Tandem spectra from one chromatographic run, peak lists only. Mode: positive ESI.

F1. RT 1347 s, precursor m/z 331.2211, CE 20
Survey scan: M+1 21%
```text
41.0380/100
55.9352/55
57.0689/30
102.9461/25
130.9787/20
132.8972/7
133.0637/32
145.9628/28
150.9112/28
166.9150/7
174.0332/22
177.9894/33
190.2221/7
210.0039/52
212.9247/30
226.9608/27
233.2231/7
256.7846/7
275.0358/30
291.9275/7
331.2196/51
```

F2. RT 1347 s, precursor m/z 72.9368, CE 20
```text
45.7843/12
55.9342/100
64.8714/12
72.9375/60
```

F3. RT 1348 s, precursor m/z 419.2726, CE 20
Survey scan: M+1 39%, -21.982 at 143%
```text
61.0386/41
100.0988/7
202.2532/7
205.8628/22
211.8809/31
277.8079/7
419.2743/100
```

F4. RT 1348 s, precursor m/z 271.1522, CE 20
```text
41.0400/53
43.0537/100
45.0326/52
55.9402/53
108.0865/62
138.0190/12
149.9270/27
150.9356/48
166.9519/41
168.9235/41
181.9869/12
219.2092/49
251.7521/12
254.2442/60
```

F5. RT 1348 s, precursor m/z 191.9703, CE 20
```text
45.0334/100
52.7522/18
76.6932/18
91.5496/18
104.2163/18
127.2227/18
158.5746/18
174.6997/18
189.5139/18
```

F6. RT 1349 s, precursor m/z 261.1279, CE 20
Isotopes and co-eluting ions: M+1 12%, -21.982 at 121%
```text
55.9348/38
56.9422/72
200.2021/21
261.1315/100
```

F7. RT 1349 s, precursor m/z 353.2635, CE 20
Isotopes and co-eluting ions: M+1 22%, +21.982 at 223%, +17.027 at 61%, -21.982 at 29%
```text
43.0568/40
45.0333/62
117.0767/11
117.8706/11
119.0838/100
121.0623/61
165.0908/45
181.9233/11
204.9305/54
211.8050/11
222.0028/46
231.8803/40
295.0083/26
301.9391/29
311.1618/66
```

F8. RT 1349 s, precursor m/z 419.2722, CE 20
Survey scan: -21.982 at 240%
```text
61.0395/31
93.0323/7
119.1538/7
134.8796/7
154.8246/7
191.1029/24
197.0080/8
248.8956/21
264.8152/17
285.1596/7
328.8573/10
341.2953/31
371.9073/25
377.2749/22
377.8218/20
419.2720/100
```

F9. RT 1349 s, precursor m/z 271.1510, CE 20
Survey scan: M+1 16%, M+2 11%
```text
43.0546/86
45.0323/41
91.0705/13
118.9186/74
132.9040/72
132.9657/50
152.9318/63
167.0003/100
168.9234/38
194.1812/12
227.8591/71
255.2459/51
```

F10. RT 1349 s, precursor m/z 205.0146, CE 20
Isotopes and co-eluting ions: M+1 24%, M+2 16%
```text
41.0388/68
55.9337/100
56.9469/59
58.9929/68
153.9068/15
175.1778/15
```

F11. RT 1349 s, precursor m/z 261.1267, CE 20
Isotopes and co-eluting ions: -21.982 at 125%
```text
72.9365/98
121.0638/56
130.9784/84
151.8314/18
261.1266/100
```

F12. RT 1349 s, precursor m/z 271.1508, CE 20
```text
55.0529/40
55.9341/72
56.0571/43
130.9795/32
132.8974/21
145.0462/12
156.9748/30
185.0918/60
202.9539/61
210.9465/36
212.9711/56
236.0302/9
254.2448/100
```

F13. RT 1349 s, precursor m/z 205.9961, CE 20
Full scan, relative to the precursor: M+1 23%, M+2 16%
```text
50.9079/19
53.0378/100
55.9332/60
70.9564/77
77.0389/98
166.2010/19
178.0687/19
181.0401/89
181.9212/19
```

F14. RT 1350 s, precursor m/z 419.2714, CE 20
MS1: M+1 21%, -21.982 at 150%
```text
61.0368/70
83.0209/33
224.8082/9
227.8842/32
257.8253/22
285.1145/9
309.6935/9
309.8981/39
312.0330/24
319.8124/20
324.6510/9
334.2423/31
359.2180/38
419.2725/100
```

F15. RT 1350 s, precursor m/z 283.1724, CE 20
```text
41.0379/23
41.9018/5
43.0541/40
44.0568/15
45.0323/100
53.0105/3
56.6812/3
67.0530/22
82.7847/3
83.0827/15
111.1141/17
137.4214/3
148.9804/16
149.6470/3
167.9685/3
197.8907/10
200.1977/12
258.1010/3
```

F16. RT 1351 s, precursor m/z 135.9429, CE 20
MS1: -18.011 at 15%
```text
81.5296/100
98.3953/100
101.0304/100
```

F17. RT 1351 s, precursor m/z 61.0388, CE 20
```text
45.9793/100
53.6533/18
59.1305/18
```

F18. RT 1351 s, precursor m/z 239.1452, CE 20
```text
42.0103/15
45.0327/100
56.9405/8
73.0263/10
108.8918/2
115.8724/2
126.0606/2
129.9639/14
154.1140/11
161.0507/11
164.9825/17
168.9477/2
179.9969/11
193.9273/12
203.8321/2
```

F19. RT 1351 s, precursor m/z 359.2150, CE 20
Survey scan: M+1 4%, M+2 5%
```text
44.0400/23
130.9197/51
134.9871/87
148.9215/100
227.9719/85
279.1060/72
346.9871/23
348.9749/23
359.2174/51
```

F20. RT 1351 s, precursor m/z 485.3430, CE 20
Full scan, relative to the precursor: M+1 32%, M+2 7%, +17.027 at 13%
```text
43.0547/25
45.0332/100
177.8758/4
184.8520/4
210.9667/16
220.2504/4
247.2039/21
315.1752/27
345.8899/16
359.1989/12
372.8796/18
403.1693/4
```

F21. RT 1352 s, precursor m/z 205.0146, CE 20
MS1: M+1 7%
```text
48.7314/90
72.9279/100
73.6140/90
86.4963/90
124.4160/90
134.9526/90
```

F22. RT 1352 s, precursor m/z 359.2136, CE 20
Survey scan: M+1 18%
```text
43.0556/69
51.0807/21
64.0147/21
147.0817/67
167.9150/86
183.8192/21
185.9264/67
189.1203/21
195.0539/21
211.8348/21
235.9052/83
261.9103/100
263.8649/83
281.9598/21
285.2769/98
294.9344/100
300.9598/45
317.2961/21
350.1974/21
359.2138/60
```

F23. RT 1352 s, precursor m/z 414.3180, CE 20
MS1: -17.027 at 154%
```text
45.0315/38
57.0689/92
61.0409/63
121.0608/51
133.0841/100
147.0800/37
150.0625/14
180.9135/14
218.8431/45
221.8562/77
226.7968/14
227.1301/51
245.2017/14
271.1641/45
287.9592/37
304.9077/82
305.0861/14
337.8723/80
```

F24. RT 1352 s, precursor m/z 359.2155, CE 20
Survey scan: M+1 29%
```text
45.0323/93
55.0180/15
55.9382/80
57.9419/25
85.1016/72
160.8369/50
166.9295/100
174.9902/73
214.1768/15
237.1133/15
237.9853/15
238.8934/85
343.7740/15
```

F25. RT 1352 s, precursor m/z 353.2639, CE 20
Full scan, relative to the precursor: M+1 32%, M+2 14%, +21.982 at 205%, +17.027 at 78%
```text
43.0527/74
45.0322/100
46.0164/10
69.0701/42
143.8815/38
210.7998/10
212.9689/32
222.9457/10
239.1463/43
259.8789/34
277.7267/10
292.0047/66
292.8763/36
336.3312/10
347.0983/10
```

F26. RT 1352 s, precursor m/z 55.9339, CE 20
```text
42.0479/3
55.9346/100
```

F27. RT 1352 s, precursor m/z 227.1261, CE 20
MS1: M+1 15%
```text
53.0348/75
89.9386/100
94.0996/28
104.0014/28
155.1631/28
156.8809/28
```

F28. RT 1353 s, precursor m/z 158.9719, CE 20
```text
55.9346/27
56.9425/100
57.9402/20
70.9576/22
74.9537/29
```

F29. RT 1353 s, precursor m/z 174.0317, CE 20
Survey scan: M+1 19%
```text
43.9566/18
44.7206/18
55.9349/51
56.9630/100
64.2526/18
74.4403/18
82.5175/18
103.5323/18
104.1617/18
```

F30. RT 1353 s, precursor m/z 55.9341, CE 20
```text
53.6072/3
55.9341/100
```

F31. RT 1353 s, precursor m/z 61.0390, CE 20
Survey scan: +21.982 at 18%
```text
48.1942/100
```

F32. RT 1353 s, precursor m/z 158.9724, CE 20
```text
55.9335/58
56.9418/100
56.9703/6
59.0521/18
63.0089/4
67.9347/17
70.9632/13
```

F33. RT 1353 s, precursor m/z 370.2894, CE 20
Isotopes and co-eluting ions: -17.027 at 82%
```text
41.0374/15
45.0356/63
57.0702/55
61.0386/100
63.0788/12
85.0117/53
147.1145/53
156.8870/44
161.1303/61
165.0921/64
196.1970/12
203.1774/37
206.0800/12
214.9594/33
228.1373/17
238.7424/12
268.9031/53
291.3477/12
311.3114/44
360.2213/12
```

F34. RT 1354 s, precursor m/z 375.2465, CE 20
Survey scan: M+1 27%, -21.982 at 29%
```text
126.9914/7
169.0519/4
238.0052/21
375.2454/100
```

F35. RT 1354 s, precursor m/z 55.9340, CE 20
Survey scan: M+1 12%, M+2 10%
```text
41.8749/16
43.8504/16
55.9335/100
```

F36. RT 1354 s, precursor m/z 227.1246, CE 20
```text
45.0319/100
46.3197/12
51.9391/71
59.2369/12
78.2899/12
93.6793/12
110.0656/53
179.5504/12
182.3942/12
```

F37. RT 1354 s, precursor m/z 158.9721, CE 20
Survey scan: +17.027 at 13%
```text
55.9345/97
56.9413/100
59.0474/69
70.9565/53
140.9459/43
```

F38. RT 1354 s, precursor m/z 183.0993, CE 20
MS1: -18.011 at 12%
```text
72.7374/100
137.7016/100
181.0044/100
```

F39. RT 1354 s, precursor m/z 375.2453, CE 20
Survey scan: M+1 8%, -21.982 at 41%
```text
167.9480/10
188.0799/3
268.7946/3
323.9604/3
354.7416/3
364.8179/3
375.2458/100
```

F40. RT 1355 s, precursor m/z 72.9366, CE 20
```text
55.9342/100
57.9329/62
```

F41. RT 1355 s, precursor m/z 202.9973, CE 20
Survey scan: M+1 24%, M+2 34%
```text
55.9335/56
56.9418/100
61.0394/36
114.9825/57
134.0521/8
160.0704/8
```

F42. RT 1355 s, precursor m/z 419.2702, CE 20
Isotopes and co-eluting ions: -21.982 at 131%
```text
61.0360/100
127.0297/59
210.0656/12
214.2274/12
280.7642/14
280.9209/12
308.8289/55
314.8978/37
331.8074/50
352.9883/12
419.2708/88
```

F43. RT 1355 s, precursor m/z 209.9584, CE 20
```text
43.2054/21
45.9034/21
56.6599/21
87.4785/21
101.2374/21
122.6725/21
186.9310/100
```

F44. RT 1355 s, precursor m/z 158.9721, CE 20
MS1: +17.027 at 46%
```text
55.9335/6
56.9414/100
70.9589/21
99.8820/5
```

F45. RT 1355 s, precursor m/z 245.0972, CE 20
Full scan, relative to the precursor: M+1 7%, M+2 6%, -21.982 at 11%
```text
43.0535/100
57.0678/69
58.0655/72
67.0040/54
118.9823/13
139.9498/13
141.1460/13
155.9848/62
166.9396/81
197.9843/13
202.0565/13
203.0813/59
```

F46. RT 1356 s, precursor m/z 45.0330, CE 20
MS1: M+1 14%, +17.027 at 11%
```text
41.7448/100
```

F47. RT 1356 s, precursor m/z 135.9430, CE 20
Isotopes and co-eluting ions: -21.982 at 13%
```text
54.1321/100
68.3838/100
88.0085/100
98.1989/100
```

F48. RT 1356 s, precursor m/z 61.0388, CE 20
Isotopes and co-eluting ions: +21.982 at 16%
```text
54.9691/100
```

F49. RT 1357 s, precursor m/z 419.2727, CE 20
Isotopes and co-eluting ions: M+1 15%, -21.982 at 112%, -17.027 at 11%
```text
44.0576/70
57.0698/57
212.9228/11
263.1146/11
269.1915/11
342.2692/33
344.9196/72
359.2232/33
364.4277/11
404.7410/15
405.1726/11
419.2667/100
```

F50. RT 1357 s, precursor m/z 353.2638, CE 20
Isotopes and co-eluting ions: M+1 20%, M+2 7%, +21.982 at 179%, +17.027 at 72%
```text
43.0247/33
45.0333/100
46.0654/93
49.0677/6
57.0710/31
71.9700/6
134.9526/6
164.0037/6
182.8743/6
203.2334/6
230.8983/24
261.8393/26
285.3454/6
291.9215/21
314.8762/6
```

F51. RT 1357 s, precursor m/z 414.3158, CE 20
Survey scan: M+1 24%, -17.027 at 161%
```text
43.0536/100
45.0325/66
57.0686/25
61.0389/76
72.9440/9
144.8673/32
153.9591/33
155.8825/9
209.1169/43
224.9166/9
255.8523/9
270.0174/9
271.1501/47
283.2574/51
294.8134/50
319.6859/9
352.8686/14
362.8033/9
392.8132/36
```

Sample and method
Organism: Homo sapiens
Acquired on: Bruker TIMS tof MS
Run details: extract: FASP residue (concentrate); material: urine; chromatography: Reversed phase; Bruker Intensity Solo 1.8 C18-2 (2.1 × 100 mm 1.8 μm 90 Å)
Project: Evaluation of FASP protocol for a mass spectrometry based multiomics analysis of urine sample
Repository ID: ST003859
